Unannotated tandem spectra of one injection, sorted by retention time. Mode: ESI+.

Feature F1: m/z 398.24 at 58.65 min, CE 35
Peak m/z   I
=====================
117.21     3
119.05     100
120.17     15
133.08     9
135.13     4
157.07     5
159.17     4
171.18     3
180.94     2
183.12     2
187.10     4
199.21     6
211.24     2
217.00     4
218.21     2
263.11     22
264.10     9
277.13     5
286.13     2
341.36     3
342.15     4
352.23     3
355.16     3
357.44     3
378.67     4
379.29     15
380.19     17
381.20     2
382.85     8

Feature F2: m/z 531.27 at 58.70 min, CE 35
Peak m/z   I
=====================
156.93     3
158.96     2
171.26     4
177.12     2
181.10     2
186.98     4
199.15     6
205.20     7
211.19     2
217.13     4
220.14     42
229.05     3
235.23     99
237.11     12
242.54     5
243.14     31
245.10     3
247.00     3
253.03     3
261.15     13
277.08     3
279.13     9
307.08     60
317.10     3
397.18     39
411.21     100
484.62     3
485.36     4
487.12     2
495.06     3
503.28     4
512.24     11
513.20     22
514.21     2

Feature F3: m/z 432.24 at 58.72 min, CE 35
Peak m/z   I
=====================
413.32     3
415.09     100
416.15     2

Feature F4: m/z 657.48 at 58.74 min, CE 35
Peak m/z   I
=====================
231.04     5
233.08     100
235.14     4
290.16     10
290.99     77
293.25     6
309.10     13
324.27     4
338.02     4
348.34     14
349.06     60
367.11     16
399.27     5
406.93     47
425.22     11
427.93     6
464.25     8
465.15     15
483.22     8
489.40     4
502.97     4
523.01     5
543.24     3
550.86     4
580.31     4
581.22     5
599.06     20
611.37     5
615.05     5
620.82     8
621.47     6
636.98     7
638.15     15
639.37     75
640.40     11
642.04     4

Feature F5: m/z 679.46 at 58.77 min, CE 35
Peak m/z   I
=====================
271.28     6
273.18     15
329.22     11
331.26     25
371.28     7
387.30     13
389.43     37
429.40     41
430.47     7
445.37     17
446.39     9
447.32     31
448.56     6
486.77     8
487.54     36
488.44     15
503.33     19
504.52     13
505.47     14
509.22     5
545.51     48
546.62     22
561.40     17
562.54     8
563.44     10
564.66     5
603.54     70
604.57     19
605.56     4
619.50     6
621.61     100
622.64     22
633.06     4
660.78     17
661.47     41
679.60     22

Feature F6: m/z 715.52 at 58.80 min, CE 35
Peak m/z   I
=====================
216.60     5
230.29     6
231.04     8
232.57     31
233.23     86
251.05     3
270.99     9
272.80     3
274.76     2
288.90     4
290.46     30
291.12     100
309.17     7
332.76     2
347.06     3
348.31     17
348.97     83
367.24     17
405.56     2
406.23     7
407.01     75
425.15     15
463.92     4
465.07     55
483.05     10
522.23     5
523.14     28
541.23     8
580.47     5
581.20     20
599.35     2
639.06     14
656.74     3
657.38     13
696.32     6
697.18     22

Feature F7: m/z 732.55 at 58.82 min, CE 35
Peak m/z   I
=====================
232.44     3
233.18     9
291.03     11
349.02     12
406.99     9
425.16     2
464.54     4
465.24     4
523.07     3
714.63     15
715.28     100

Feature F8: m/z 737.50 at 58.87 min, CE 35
Peak m/z   I
=====================
271.12     5
273.21     9
328.97     8
331.30     25
371.37     11
387.12     15
389.35     29
429.34     22
445.38     19
447.38     18
487.39     42
488.33     6
503.50     17
504.71     4
505.53     25
544.75     6
545.41     62
546.46     19
561.43     20
562.48     17
563.47     19
603.48     72
604.55     16
619.56     16
620.50     5
621.61     18
660.79     6
661.54     68
662.53     25
678.59     6
679.59     100
680.66     39
718.96     5
719.60     13
720.62     5
737.61     35

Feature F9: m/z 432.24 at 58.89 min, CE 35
Peak m/z   I
=====================
202.25     2
208.86     3
320.98     5
323.11     3
343.03     2
344.16     5
391.13     4
395.41     4
397.24     2
404.39     6
413.27     8
414.45     28
415.23     100

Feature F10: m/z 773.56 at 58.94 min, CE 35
Peak m/z   I
=====================
231.20     5
233.05     69
251.17     4
288.53     22
290.10     22
290.99     87
309.16     6
329.61     5
345.98     4
348.36     29
349.12     70
367.18     9
389.11     4
391.01     4
398.54     7
405.08     4
406.84     100
424.93     14
425.57     9
464.66     47
465.37     20
483.17     14
522.36     5
523.12     61
541.44     4
581.15     28
638.55     6
639.27     14
657.46     4
695.67     7
696.91     16
715.21     29
716.51     5
737.50     5
754.47     8
755.17     27

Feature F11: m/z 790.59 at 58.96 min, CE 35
Peak m/z   I
=====================
232.99     5
291.07     9
349.01     8
406.61     6
407.27     4
464.93     6
523.13     6
580.94     4
772.66     20
773.35     100

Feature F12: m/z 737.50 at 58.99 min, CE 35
Peak m/z   I
=====================
271.13     13
273.32     9
331.25     28
387.19     14
389.36     26
429.22     22
430.15     11
445.50     21
447.49     35
448.40     14
487.46     40
488.64     9
503.48     47
505.47     41
545.36     68
546.37     32
561.46     20
562.56     8
563.65     15
564.74     17
602.89     19
603.67     43
604.60     15
619.30     20
620.01     15
620.90     8
621.61     23
622.67     21
661.60     100
662.59     41
675.35     8
679.56     82
680.65     16
719.38     49
720.50     30
737.68     80

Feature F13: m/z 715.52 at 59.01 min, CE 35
Peak m/z   I
=====================
233.03     72
234.76     26
291.08     100
348.51     72
349.16     82
381.20     64
407.70     33
479.63     28
545.32     31
547.99     31
614.73     38
621.30     59
636.00     86
657.27     32
659.19     16
670.49     36
680.27     81
695.23     19
696.72     81
697.42     32
698.38     19

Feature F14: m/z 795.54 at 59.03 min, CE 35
Peak m/z   I
=====================
271.22     8
329.46     17
331.24     37
387.30     13
389.32     33
429.39     20
445.38     21
447.41     21
487.38     34
503.35     30
505.45     42
545.42     49
546.48     12
561.47     39
563.51     23
603.53     79
604.61     25
619.56     27
621.57     14
622.54     14
660.95     15
661.59     73
662.48     26
677.50     23
678.78     10
679.55     24
680.69     9
719.60     98
720.67     26
735.52     8
736.92     18
737.67     100
738.73     51
777.60     27
778.54     10
795.66     87

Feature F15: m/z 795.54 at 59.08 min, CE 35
Peak m/z   I
=====================
255.28     10
271.10     10
273.27     11
329.27     15
331.31     19
387.41     37
389.52     22
429.30     28
445.52     29
447.54     42
487.39     51
503.50     26
504.54     8
505.44     37
545.39     57
546.61     24
561.44     56
562.58     23
563.49     35
603.00     8
603.63     99
604.52     20
619.75     19
620.64     11
621.56     27
660.93     10
661.63     79
662.63     17
677.52     16
679.72     21
719.68     80
720.70     43
737.55     61
738.63     39
777.87     22
795.60     100

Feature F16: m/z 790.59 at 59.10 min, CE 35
Peak m/z   I
=====================
289.77     2
290.95     19
348.89     8
366.14     2
367.60     4
407.06     17
411.22     3
425.33     5
464.72     7
465.36     5
522.85     5
603.72     2
606.25     4
700.11     2
772.59     31
773.31     100

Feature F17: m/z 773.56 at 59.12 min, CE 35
Peak m/z   I
=====================
231.03     16
232.95     41
347.34     51
348.14     41
349.26     87
367.18     100
407.03     34
422.22     42
433.27     25
523.13     85
540.16     48
668.55     27
686.95     75
714.63     32
736.96     56
744.27     55
755.12     33
756.48     64

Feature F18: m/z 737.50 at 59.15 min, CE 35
Peak m/z   I
=====================
233.29     27
236.31     15
277.26     76
278.19     36
299.41     18
310.16     21
322.34     17
331.24     31
388.14     15
389.42     76
397.23     33
429.33     27
445.45     55
447.49     20
456.02     17
487.50     62
500.19     23
503.37     30
505.31     19
545.48     42
563.50     15
564.53     16
603.31     66
604.52     22
621.26     16
624.35     28
625.67     29
631.12     18
648.46     19
649.44     22
661.72     40
679.59     100
680.60     47
692.02     40
700.34     16
719.53     50

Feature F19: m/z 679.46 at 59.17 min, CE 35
Peak m/z   I
=====================
273.17     8
313.44     10
320.89     13
327.25     8
331.19     16
332.21     20
375.70     6
387.18     47
388.89     6
409.10     14
428.54     13
429.48     24
445.35     30
447.31     39
477.47     5
487.40     41
504.15     28
505.28     21
512.21     8
516.15     17
545.41     100
561.87     10
564.31     4
574.36     5
575.56     10
587.65     7
603.65     64
604.54     63
605.98     17
621.71     56
622.83     19
632.59     71
633.93     8
651.48     6
661.39     9
679.69     92

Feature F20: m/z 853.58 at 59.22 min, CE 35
Peak m/z   I
=====================
331.24     12
371.09     8
389.50     26
390.31     10
429.52     10
447.49     17
448.58     9
487.38     18
488.66     6
503.30     26
505.42     18
545.48     35
546.63     9
561.50     12
563.59     10
603.44     51
604.48     10
619.41     15
620.36     7
621.68     23
661.61     64
662.59     12
677.49     12
678.31     9
679.48     14
719.68     68
720.72     34
735.50     21
777.81     58
778.67     25
794.76     7
795.74     82
796.78     16
835.50     10
851.96     8
853.80     100

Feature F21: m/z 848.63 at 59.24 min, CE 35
Peak m/z   I
=====================
290.90     4
347.17     2
348.80     8
407.05     8
465.19     9
523.02     6
580.76     4
812.91     6
830.04     4
830.65     19
831.26     100

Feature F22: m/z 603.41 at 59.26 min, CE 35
Peak m/z   I
=====================
232.94     53
264.76     15
275.58     22
277.34     56
305.34     9
321.18     10
359.04     9
371.44     56
387.07     18
491.27     41
526.54     16
545.81     54
546.55     12
559.29     18
561.48     100
562.75     38
565.41     18
579.30     13

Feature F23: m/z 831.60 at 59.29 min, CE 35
Peak m/z   I
=====================
286.25     17
349.43     28
350.57     17
366.92     11
596.68     38
679.98     55
772.94     59
812.92     83
813.70     100
814.46     15

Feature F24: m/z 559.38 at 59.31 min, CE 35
Peak m/z   I
=====================
175.16     47
271.17     49
277.37     54
447.32     54
515.52     72
540.45     34
541.45     100

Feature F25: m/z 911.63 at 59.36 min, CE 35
Peak m/z   I
=====================
313.23     6
328.96     6
331.29     13
389.28     26
447.35     17
487.59     7
503.54     9
505.44     12
506.60     6
545.32     6
561.46     16
563.36     10
603.53     21
604.47     6
619.49     17
621.55     13
660.76     7
661.58     15
662.71     6
677.62     16
679.04     21
679.89     9
719.55     30
720.65     27
735.61     16
737.54     12
777.68     43
778.81     21
793.80     8
796.03     6
835.71     44
836.88     23
853.58     61
854.70     17
893.66     16
911.73     100

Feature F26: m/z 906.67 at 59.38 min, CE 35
Peak m/z   I
=====================
271.02     2
290.48     3
291.19     5
330.35     8
347.22     5
348.43     12
349.05     6
407.11     6
464.91     4
523.07     10
523.96     2
581.03     15
599.31     4
639.38     6
663.75     3
697.21     4
755.01     5
849.79     8
888.95     100
889.59     84

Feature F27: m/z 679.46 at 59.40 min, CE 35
Peak m/z   I
=====================
213.11     20
274.03     8
314.26     10
329.24     13
331.32     71
332.24     11
370.94     18
387.34     27
389.43     36
429.37     45
430.67     7
445.25     10
446.35     24
447.24     23
487.42     100
488.39     12
503.49     21
504.53     9
505.38     16
506.28     30
516.31     12
545.57     85
546.65     30
561.46     15
563.63     21
575.90     8
603.52     79
604.42     23
621.85     83
622.61     14
632.54     12
633.43     15
661.20     31
661.89     7
662.83     12
679.44     25

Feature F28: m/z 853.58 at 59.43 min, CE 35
Peak m/z   I
=====================
270.82     18
331.44     6
356.32     5
371.55     6
389.23     16
429.48     10
445.14     12
447.32     13
487.96     8
504.36     15
505.81     11
545.24     21
561.39     44
562.53     9
563.46     14
603.50     100
604.57     7
605.41     6
619.69     19
620.55     5
661.64     62
662.72     8
663.55     11
677.72     26
679.55     23
719.84     44
720.67     44
735.44     5
738.05     10
777.80     72
778.73     24
793.80     12
795.73     73
796.62     22
836.01     14
853.76     58

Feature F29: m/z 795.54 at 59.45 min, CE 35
Peak m/z   I
=====================
331.23     19
337.13     10
356.30     8
371.28     8
387.39     12
389.31     24
487.39     18
489.47     6
503.61     6
504.63     7
505.59     9
545.36     55
561.43     19
563.45     9
575.81     7
603.37     17
604.32     7
619.50     33
620.70     5
622.79     8
661.64     34
662.67     9
664.53     6
677.75     17
679.56     17
690.58     14
691.69     9
719.48     41
720.70     33
737.49     50
738.97     6
748.53     100
749.70     54
750.65     9
777.79     24
795.65     41

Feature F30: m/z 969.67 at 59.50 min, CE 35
Peak m/z   I
=====================
329.18     4
389.06     4
389.80     5
445.36     11
447.37     21
503.11     6
505.25     16
545.43     12
561.32     8
563.55     18
603.56     17
619.39     8
621.72     14
661.43     22
662.65     9
677.66     6
679.73     9
719.72     38
735.33     5
737.56     11
777.67     42
778.61     11
793.50     6
795.63     11
835.81     33
836.72     21
851.84     9
852.87     7
853.82     15
854.73     5
893.65     37
894.73     14
911.79     14
912.83     4
952.02     4
969.87     100

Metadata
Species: Homo sapiens
Acquired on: Thermo LTQ XL
Preparation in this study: Sweat pooled, frozen, lyophilized; SDS-PAGE in 2 gels (175 ug peptides or 2 ug protein), slices excised, in-gel digested, reversed-phase nanoLC-MS/MS (Easy-Spray PepMap) on LTQ XL.
Material: sweat
Method: gel loaded with 2ug_Protein
Fraction: gel slice A
Treatment: exercise on treadmill
Dataset: The in-gel proteomic characterization of exercise-induced sweat - (part III)
Repository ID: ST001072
